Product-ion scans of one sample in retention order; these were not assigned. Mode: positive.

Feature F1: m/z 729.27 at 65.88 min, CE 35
365.08(35), 385.24(26), 411.14(22), 653.32(21), 697.24(999)

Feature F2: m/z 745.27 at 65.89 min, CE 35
303.21(25), 610.17(37), 641.27(47), 669.25(260), 685.31(82), 701.19(22)
713.19(999), 727.18(147)

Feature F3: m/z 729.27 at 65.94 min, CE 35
365.21(30), 385.12(24), 593.31(21), 643.28(23), 653.12(50), 697.20(999)

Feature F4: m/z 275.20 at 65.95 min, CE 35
120.89(76), 134.97(73), 148.93(332), 159.04(75), 173.07(325), 187.12(410)
191.09(136), 201.02(116), 215.19(102), 217.05(198), 219.04(236), 229.15(292)
239.20(162), 257.17(999)

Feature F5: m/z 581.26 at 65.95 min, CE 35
241.01(249), 269.24(167), 287.16(364), 315.11(999), 420.34(163), 449.17(271)
517.51(340), 521.99(165), 535.30(684), 545.08(310), 562.67(840), 563.41(601)
564.50(267), 566.73(191)

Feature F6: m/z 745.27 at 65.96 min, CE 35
285.15(25), 303.11(52), 625.33(22), 641.23(29), 669.35(215), 685.34(49)
695.20(30), 713.13(999), 726.69(36), 727.33(135)

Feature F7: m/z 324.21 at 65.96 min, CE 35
212.12(27), 268.09(999)

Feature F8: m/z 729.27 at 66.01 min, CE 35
365.15(30), 385.08(27), 411.17(21), 643.22(21), 653.25(42), 697.21(999)

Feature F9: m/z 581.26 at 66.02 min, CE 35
243.15(77), 259.28(104), 287.14(376), 315.11(999), 357.26(65), 483.32(125)
492.95(226), 499.12(119), 534.93(127), 544.64(65), 545.31(125), 562.59(283)
563.24(721), 565.03(87)

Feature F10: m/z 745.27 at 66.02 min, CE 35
285.02(25), 303.09(39), 641.31(29), 669.23(211), 685.38(65), 713.15(999)
727.09(143)

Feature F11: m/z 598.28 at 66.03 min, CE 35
287.12(118), 315.07(744), 333.11(306), 499.22(150), 516.92(96), 526.88(136)
534.45(52), 535.11(209), 544.39(44), 545.09(121), 560.97(41), 562.30(331)
563.06(999), 580.72(456)

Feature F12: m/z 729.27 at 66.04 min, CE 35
365.13(39), 385.12(33), 411.18(28), 611.25(23), 653.21(51), 654.15(27)
697.17(999), 698.23(705)

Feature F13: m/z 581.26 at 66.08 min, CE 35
237.19(108), 243.13(117), 287.14(340), 315.16(999), 319.47(89), 473.33(67)
499.16(73), 535.19(232), 545.28(138), 553.67(55), 556.23(98), 562.62(391)
563.32(536), 564.41(81)

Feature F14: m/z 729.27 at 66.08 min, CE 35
365.16(41), 385.07(34), 411.11(28), 643.18(25), 653.22(49), 654.22(41)
697.19(999), 698.25(707)

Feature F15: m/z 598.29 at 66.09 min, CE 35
287.05(260), 315.13(782), 333.10(415), 498.90(76), 499.56(81), 517.07(93)
526.82(110), 535.03(252), 544.73(169), 545.40(104), 562.33(190), 563.12(999)
580.39(153), 581.03(428)

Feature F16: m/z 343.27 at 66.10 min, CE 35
240.18(583), 247.35(24), 307.29(35), 325.20(999)

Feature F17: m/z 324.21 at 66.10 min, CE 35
212.06(31), 268.16(999)

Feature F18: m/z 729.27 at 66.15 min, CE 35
365.18(35), 385.08(38), 653.22(50), 654.25(34), 685.26(24), 697.22(999)
698.20(778)

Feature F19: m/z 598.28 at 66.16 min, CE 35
287.25(113), 315.04(473), 333.09(286), 499.37(80), 517.31(160), 526.51(54)
527.18(36), 535.08(117), 544.65(104), 562.08(158), 563.15(999), 580.24(217)
580.84(242), 581.45(52)

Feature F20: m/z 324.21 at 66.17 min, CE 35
212.06(33), 268.12(999)

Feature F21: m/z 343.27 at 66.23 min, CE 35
240.16(999), 307.29(41), 325.19(890)

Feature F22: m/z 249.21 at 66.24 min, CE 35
100.88(67), 114.88(410), 116.87(154), 132.98(20), 172.99(999), 174.91(132)
175.93(27), 191.08(32), 192.99(41), 203.05(32), 221.12(27), 231.11(123)

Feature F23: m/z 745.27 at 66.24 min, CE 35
303.12(30), 488.03(22), 640.89(31), 642.22(33), 669.24(109), 670.24(209)
686.04(117), 713.02(561), 714.18(999), 726.81(67), 728.12(200)

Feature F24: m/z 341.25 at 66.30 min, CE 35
240.22(864), 307.15(29), 325.23(999)

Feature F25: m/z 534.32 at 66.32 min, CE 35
171.24(36), 183.99(778), 209.98(25), 268.86(26), 360.08(30), 425.29(34)
435.20(33), 459.87(25), 473.78(26), 475.23(24), 477.61(72), 498.30(116)
516.24(999), 517.14(31)

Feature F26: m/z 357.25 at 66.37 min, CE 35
245.21(31), 315.82(37), 321.20(106), 339.28(999)

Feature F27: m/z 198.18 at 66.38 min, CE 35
68.89(412), 78.83(267), 80.83(446), 82.91(857), 92.85(415), 94.94(525)
96.81(999), 99.94(240), 106.85(527), 110.99(430), 113.98(304), 120.99(520)
124.96(258), 179.99(368)

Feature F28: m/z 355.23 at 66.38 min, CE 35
267.06(34), 313.80(291), 319.25(36), 331.26(25), 331.92(22), 337.17(999)

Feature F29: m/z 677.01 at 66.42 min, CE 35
230.19(334), 304.56(723), 367.28(482), 382.32(408), 411.14(446), 547.23(379)
579.36(404), 596.29(323), 612.26(313), 616.03(386), 638.34(531), 640.59(411)
658.59(826), 659.47(999)

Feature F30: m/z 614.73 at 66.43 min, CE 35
227.29(290), 286.34(230), 332.30(589), 351.13(370), 357.30(377), 412.20(235)
425.82(557), 517.70(235), 537.52(739), 556.84(258), 568.19(362), 579.03(302)
596.33(999), 596.99(804)

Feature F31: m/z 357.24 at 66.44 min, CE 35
245.25(29), 263.16(34), 321.31(130), 339.30(999)

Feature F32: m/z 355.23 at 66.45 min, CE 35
224.99(23), 243.12(26), 295.13(20), 309.26(28), 313.81(325), 319.25(59)
323.24(20), 331.65(71), 337.17(999), 338.24(28)

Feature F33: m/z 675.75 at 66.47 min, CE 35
282.99(401), 530.14(804), 545.02(390), 571.65(341), 587.52(455), 593.84(999)
605.19(529), 608.43(416), 631.09(865), 638.79(414), 639.92(391), 643.36(478)
657.33(953), 659.12(552)

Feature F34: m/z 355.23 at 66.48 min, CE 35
243.02(30), 255.18(28), 261.27(44), 265.38(21), 266.88(21), 309.14(30)
313.73(254), 319.23(44), 331.74(27), 337.19(999), 338.21(25)

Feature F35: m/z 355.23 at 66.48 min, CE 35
245.28(37), 315.83(39), 321.28(69), 339.26(999)

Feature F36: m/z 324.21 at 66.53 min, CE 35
268.12(999)

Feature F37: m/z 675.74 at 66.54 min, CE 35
264.03(134), 384.29(139), 504.18(145), 556.99(121), 577.36(119), 601.02(167)
603.15(132), 627.06(136), 629.98(478), 639.97(161), 641.51(118), 647.40(129)
657.31(999), 661.18(235)

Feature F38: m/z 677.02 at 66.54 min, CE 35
316.30(435), 347.10(273), 369.54(227), 413.37(354), 522.90(659), 543.52(273)
561.30(228), 561.96(318), 644.19(200), 645.00(624), 648.05(228), 658.17(999)
659.30(670), 662.02(718)

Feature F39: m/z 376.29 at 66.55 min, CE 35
169.14(196), 177.06(194), 179.16(133), 298.60(126), 313.17(232), 319.17(187)
327.00(167), 330.30(212), 340.24(224), 341.24(731), 344.64(159), 345.27(328)
358.17(999), 359.21(810)

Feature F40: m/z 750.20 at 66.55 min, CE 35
337.27(315), 466.47(359), 494.20(279), 554.97(662), 579.46(309), 598.67(353)
652.37(368), 658.48(288), 687.26(279), 695.34(367), 714.52(378), 723.99(820)
731.48(999), 732.44(533)

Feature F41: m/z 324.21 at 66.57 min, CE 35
211.97(37), 268.11(999)

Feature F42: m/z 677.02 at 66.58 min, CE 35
365.34(378), 400.45(468), 410.25(497), 467.22(388), 489.37(520), 523.23(999)
533.41(769), 616.15(433), 631.94(360), 641.22(592), 644.04(726), 656.20(827)
658.37(825), 668.93(843)

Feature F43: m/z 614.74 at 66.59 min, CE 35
331.12(243), 357.14(332), 385.35(154), 434.42(255), 509.16(192), 515.66(339)
533.27(263), 540.18(357), 542.30(148), 573.99(235), 583.29(211), 587.62(628)
596.19(460), 597.30(999)

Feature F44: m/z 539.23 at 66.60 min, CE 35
253.26(303), 265.24(311), 273.23(201), 391.34(417), 401.36(170), 406.34(190)
440.56(170), 463.46(241), 465.59(239), 479.23(348), 481.23(319), 493.20(543)
520.39(579), 521.27(999)

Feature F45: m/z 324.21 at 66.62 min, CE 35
212.01(30), 268.13(999)

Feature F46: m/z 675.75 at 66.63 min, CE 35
195.39(165), 297.29(144), 437.27(243), 494.62(402), 495.42(134), 569.22(258)
577.53(150), 578.91(302), 610.46(138), 621.41(136), 631.43(144), 639.80(265)
643.10(389), 657.22(999)

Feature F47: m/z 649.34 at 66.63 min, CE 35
291.39(307), 341.53(351), 398.91(321), 548.89(368), 551.12(360), 563.26(999)
570.15(331), 599.25(760), 604.98(687), 611.23(454), 612.98(275), 615.70(339)
631.12(944), 633.19(348)

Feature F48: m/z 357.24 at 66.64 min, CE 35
196.97(21), 247.20(31), 251.12(50), 270.98(45), 310.14(31), 317.86(21)
323.19(176), 341.19(999)

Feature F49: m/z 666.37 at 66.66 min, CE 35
325.07(999), 433.43(125), 469.16(107), 486.50(311), 532.42(89), 552.14(119)
568.87(117), 624.58(173), 626.33(101), 629.93(204), 631.37(163), 648.33(655)
649.00(340), 658.45(140)

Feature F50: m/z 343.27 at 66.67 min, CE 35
240.24(34), 307.26(34), 325.30(999)

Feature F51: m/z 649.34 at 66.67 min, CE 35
417.19(280), 469.11(331), 477.46(300), 496.28(252), 518.95(262), 529.24(378)
578.31(282), 588.92(300), 597.66(581), 603.01(261), 604.76(371), 628.82(236)
631.31(999), 634.54(304)

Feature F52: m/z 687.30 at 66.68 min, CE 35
370.42(120), 374.98(108), 383.28(90), 398.82(103), 448.33(97), 525.27(150)
547.13(116), 571.58(119), 591.21(123), 596.33(147), 627.72(160), 655.15(999)
668.43(129), 669.18(227)

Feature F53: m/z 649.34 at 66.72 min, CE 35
193.08(402), 258.85(399), 325.30(361), 461.26(424), 532.21(372), 562.04(431)
563.05(469), 599.65(461), 603.21(495), 605.23(330), 610.99(415), 621.87(432)
629.91(596), 631.38(999)

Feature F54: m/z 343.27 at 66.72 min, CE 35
240.22(48), 307.16(37), 325.24(999)

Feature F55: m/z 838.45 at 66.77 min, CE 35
443.93(267), 518.07(155), 562.31(318), 590.25(190), 686.57(126), 696.23(172)
740.03(486), 740.67(166), 741.31(158), 778.22(116), 793.18(123), 806.33(999)
813.90(130), 819.93(623)

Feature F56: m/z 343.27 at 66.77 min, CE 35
240.25(23), 307.24(36), 325.20(999)

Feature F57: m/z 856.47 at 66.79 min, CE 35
300.27(147), 316.31(106), 508.33(239), 557.52(147), 689.16(171), 694.57(112)
710.28(123), 754.45(129), 814.35(86), 819.33(88), 824.27(204), 838.30(999)
840.11(86), 844.90(104)

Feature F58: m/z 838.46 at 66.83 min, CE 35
323.18(299), 438.34(999), 536.73(390), 614.98(678), 680.20(648), 696.36(617)
744.65(617), 756.10(509), 791.93(421), 794.40(327), 802.01(419), 805.91(472)
806.67(772), 822.74(530)

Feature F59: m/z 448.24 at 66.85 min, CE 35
307.16(999), 430.17(45), 438.63(41)

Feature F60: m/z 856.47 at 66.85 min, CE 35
259.83(143), 622.30(264), 704.96(166), 722.32(122), 753.33(323), 792.60(999)
806.18(108), 809.74(261), 820.28(168), 828.99(440), 837.78(166)

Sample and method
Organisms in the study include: Daucus carota, Capsicum annuum, Malus pumila, Brassica oleracea var. italica
MS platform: LTQ-FT (Thermo Fisher Scientific)
Sample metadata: tissue: shoot; isolate: KDRI2022_SE62_KP005; organism: Brassica rapa var. pekinensis
Title: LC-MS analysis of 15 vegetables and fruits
